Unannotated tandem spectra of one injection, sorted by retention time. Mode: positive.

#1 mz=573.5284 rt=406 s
Ion m/z;abundance
80.9472;15
90.9781;15
183.9751;11
403.2999;9
513.3900;9
517.4335;11
571.0479;10
571.4776;13
572.0036;9
573.5322;100

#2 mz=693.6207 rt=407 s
Ion m/z;abundance
115.9646;4
214.1599;7
363.3910;5
462.9762;4
504.0897;4
675.4550;4
675.6029;15
677.6022;6
679.9767;5
693.6173;100

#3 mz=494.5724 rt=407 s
Ion m/z;abundance
80.9467;17
189.8754;12
197.0184;12
278.8213;12
426.7896;12
436.2047;12
477.8153;16
489.8054;18
491.8169;18
494.5672;100

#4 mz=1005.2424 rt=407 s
Ion m/z;abundance
283.0452;13
342.7667;10
498.0187;11
523.9157;13
833.5906;10
966.3217;10
1000.9877;10
1002.9088;10
1003.2390;93
1005.2390;100

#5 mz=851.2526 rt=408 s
Ion m/z;abundance
281.0492;31
355.0667;100
357.0686;27
359.0291;43
360.0280;25
371.1022;80
373.1093;20
429.0823;27
430.0907;20
445.1440;29

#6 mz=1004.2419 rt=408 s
Ion m/z;abundance
355.0761;20
361.0285;25
363.0253;14
371.1003;33
372.1000;15
373.0926;19
445.1139;19
446.1221;23
519.3763;14
1004.2495;100

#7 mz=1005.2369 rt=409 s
Ion m/z;abundance
80.9492;9
343.0128;9
355.0738;13
361.0200;9
374.0996;8
446.1021;13
1000.9042;8
1003.2405;100
1003.7040;8
1005.2405;95

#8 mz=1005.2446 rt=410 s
Ion m/z;abundance
254.8302;6
283.0473;6
299.0714;7
355.0670;6
357.0744;16
372.0930;7
373.1037;15
506.1077;6
1003.2448;52
1005.2438;100

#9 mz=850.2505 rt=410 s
Ion m/z;abundance
266.9993;27
281.0479;19
297.0866;39
299.0701;31
355.0708;100
371.1018;63
372.1087;32
373.0909;23
445.1233;46
446.1215;21

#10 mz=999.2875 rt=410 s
Ion m/z;abundance
299.0630;35
355.0709;90
356.0710;37
359.0300;28
371.1042;100
372.0992;44
429.0898;58
430.0862;30
445.1219;48
446.1231;30

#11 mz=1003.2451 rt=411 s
Ion m/z;abundance
281.0530;9
355.0698;13
360.0291;9
371.1049;20
373.0871;8
373.1096;10
445.1174;10
503.1095;11
999.2990;14
1003.2452;100

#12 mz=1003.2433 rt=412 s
Ion m/z;abundance
355.0720;9
357.0677;13
371.1055;21
372.1024;14
429.0901;10
445.1180;11
503.1119;10
1000.2917;10
1001.2933;9
1003.2399;100

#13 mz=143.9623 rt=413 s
Ion m/z;abundance
99.9675;5
103.9563;7
121.9663;100
131.9444;7
131.9620;22

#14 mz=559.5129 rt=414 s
Ion m/z;abundance
82.9409;48
117.9582;48
152.0333;53
195.1071;63
249.1094;47
308.2971;52
389.9424;50
498.2937;55
540.4090;60
557.4001;100

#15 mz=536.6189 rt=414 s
Ion m/z;abundance
245.7982;6
250.0427;7
281.2953;9
282.2809;16
299.3167;7
489.8185;9
496.9688;8
534.4919;9
534.5930;45
536.6115;100

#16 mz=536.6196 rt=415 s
Ion m/z;abundance
80.9455;4
151.0488;4
208.8973;4
282.2838;6
299.3032;8
381.8029;5
474.9114;4
489.8105;5
534.5926;29
536.6147;100

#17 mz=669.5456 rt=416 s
Ion m/z;abundance
268.9952;19
339.2266;83
340.2325;31
341.2373;22
437.2036;33
507.4144;100
508.4254;45
583.4238;30
584.4048;20
667.5429;30

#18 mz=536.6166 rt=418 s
Ion m/z;abundance
210.8906;7
274.8023;5
281.2975;10
282.2801;16
284.2890;5
318.7945;7
489.8047;19
491.8085;5
534.5984;52
536.6140;100

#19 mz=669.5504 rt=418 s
Ion m/z;abundance
283.0783;25
339.2318;94
340.2324;25
399.1977;31
401.2523;32
497.2930;32
507.4214;100
508.4139;49
653.5044;30
666.5717;47

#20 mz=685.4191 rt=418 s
Ion m/z;abundance
275.9445;51
311.1466;56
326.9487;53
373.8358;47
452.1931;53
527.4278;53
641.8588;44
669.4384;56
682.4905;100
683.5035;84

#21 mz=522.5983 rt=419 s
Ion m/z;abundance
153.0277;2
172.9787;2
200.8596;2
340.8743;2
343.8137;2
383.0285;2
507.4131;3
520.5608;2
520.6020;3
522.5971;100

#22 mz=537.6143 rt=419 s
Ion m/z;abundance
175.0069;10
282.2852;27
318.7964;13
336.8080;10
341.1508;10
489.8087;14
490.8051;10
534.6014;61
535.5918;31
537.6184;100

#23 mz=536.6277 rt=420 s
Ion m/z;abundance
172.9882;9
175.0316;11
212.2519;10
257.2490;10
282.2790;9
299.3152;13
444.8118;9
477.2935;8
489.8090;11
534.6004;100

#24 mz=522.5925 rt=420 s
Ion m/z;abundance
221.0073;1
270.3165;2
399.8091;2
439.7771;2
442.8121;1
496.8463;2
507.4104;2
507.4557;2
520.5825;2
522.5976;100

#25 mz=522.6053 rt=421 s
Ion m/z;abundance
282.3191;2
298.3493;3
342.7726;2
377.3009;2
425.6796;3
459.8147;3
498.8412;3
507.4241;5
520.5744;4
522.5979;100

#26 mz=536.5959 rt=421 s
Ion m/z;abundance
80.9465;12
281.2927;10
282.2824;27
284.3359;9
299.3077;9
353.0064;9
404.9248;10
408.7965;10
489.8138;13
534.5954;100

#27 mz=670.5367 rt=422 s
Ion m/z;abundance
233.0801;10
252.1341;10
339.2273;43
340.2242;22
421.0287;12
507.4106;47
508.4215;26
509.4162;18
667.5422;10
670.5282;100

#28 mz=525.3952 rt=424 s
Ion m/z;abundance
298.3459;3
402.2135;2
507.4106;4
522.5250;2
522.5984;100
522.7565;3
523.6034;47

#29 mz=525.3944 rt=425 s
Ion m/z;abundance
208.1296;3
298.3483;4
507.4197;5
508.4058;3
509.3986;2
522.5953;100
523.3380;3
523.5416;2
523.6011;44
525.3969;21

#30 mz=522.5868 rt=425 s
Ion m/z;abundance
177.0604;53
187.8961;33
208.9139;35
270.3210;36
347.9993;37
369.8048;44
405.1676;44
495.8576;32
507.4130;100
520.5920;34

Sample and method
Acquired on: maXis
Run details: run type: blank
Title: DrugMetabolism
Repository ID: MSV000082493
